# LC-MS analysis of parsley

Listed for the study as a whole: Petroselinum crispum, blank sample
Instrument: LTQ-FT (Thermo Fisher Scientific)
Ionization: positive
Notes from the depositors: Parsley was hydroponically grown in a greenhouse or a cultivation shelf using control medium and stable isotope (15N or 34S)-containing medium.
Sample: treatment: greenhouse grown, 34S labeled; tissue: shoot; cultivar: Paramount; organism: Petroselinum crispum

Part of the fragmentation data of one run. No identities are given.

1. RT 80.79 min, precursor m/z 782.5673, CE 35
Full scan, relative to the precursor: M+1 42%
m/z 520.370,999|502.401,716|759.378,72|312.981,49|590.514,38|764.198,38|446.061,31|233.213,29|463.358,27|490.162,27|599.185,27|599.855,27|723.619,27|309.037,22.

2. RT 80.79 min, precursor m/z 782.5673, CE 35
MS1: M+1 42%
m/z 502.416,999|520.532,788|503.373,673|403.216,118|521.368,113|599.730,108|600.494,86|727.353,57|691.660,48|312.971,45|444.294,45|271.233,42.

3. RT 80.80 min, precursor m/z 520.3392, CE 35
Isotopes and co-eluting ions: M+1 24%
m/z 184.053,999|503.409,791|185.018,276|502.498,40.

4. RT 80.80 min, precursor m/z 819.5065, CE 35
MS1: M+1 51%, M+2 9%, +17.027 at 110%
m/z 591.339,999|801.509,821|573.518,491|313.347,443|335.189,231|783.477,227|541.304,226|563.280,189|747.466,92|591.940,55|593.445,55|765.589,53|261.316,46|351.350,44.

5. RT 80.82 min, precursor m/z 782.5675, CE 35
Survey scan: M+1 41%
m/z 502.472,999|520.409,971|399.300,90|422.282,66|515.460,61|597.689,57|672.559,55|461.301,49|531.342,41|599.943,38|334.180,27|598.717,27.

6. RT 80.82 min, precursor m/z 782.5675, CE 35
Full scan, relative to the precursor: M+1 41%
m/z 502.351,999|520.526,541|503.345,305|521.424,138|599.432,130|600.660,125|317.391,105|398.762,51|271.188,44|529.233,35.

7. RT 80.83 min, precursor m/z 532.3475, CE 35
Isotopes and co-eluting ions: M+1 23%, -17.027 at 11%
m/z 497.294,999|514.538,839|473.526,454|444.654,447|502.808,355|420.125,353|320.970,316|335.280,282|476.444,261|522.861,250|513.822,241|448.369,213|469.283,211|374.261,188.

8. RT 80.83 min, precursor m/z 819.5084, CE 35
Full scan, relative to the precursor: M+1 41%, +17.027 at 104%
m/z 591.329,999|801.397,753|573.518,512|313.354,307|541.267,267|563.185,236|747.327,203|783.542,162|335.319,162|317.258,134|765.391,118|663.433,61|473.121,54|330.932,52.

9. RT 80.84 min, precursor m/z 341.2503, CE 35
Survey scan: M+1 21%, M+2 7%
m/z 323.273,999|247.212,43|149.051,35|120.984,34|305.266,34|243.280,28|161.004,26|135.088,23|299.249,19|109.027,19|147.187,16|189.027,16|283.264,13|173.127,13.

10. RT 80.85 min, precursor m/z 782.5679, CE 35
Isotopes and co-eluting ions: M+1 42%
m/z 502.472,999|520.421,735|599.635,163|443.207,67|395.693,63|491.543,53|393.042,45|446.455,43|474.252,42|572.740,35|588.556,25|669.808,20|689.797,20.

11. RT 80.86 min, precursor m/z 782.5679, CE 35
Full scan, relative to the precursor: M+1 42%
m/z 502.458,999|520.353,349|503.463,94|521.532,54|621.410,51|439.277,28|676.255,20|487.523,17.

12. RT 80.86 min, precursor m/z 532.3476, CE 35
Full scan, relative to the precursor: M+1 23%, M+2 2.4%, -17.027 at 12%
m/z 514.404,999|487.340,357|280.166,309|502.537,298|508.724,236|475.376,201|378.315,175|424.942,168|497.457,149|395.443,145|464.516,145|189.023,140|402.008,135|474.269,126.
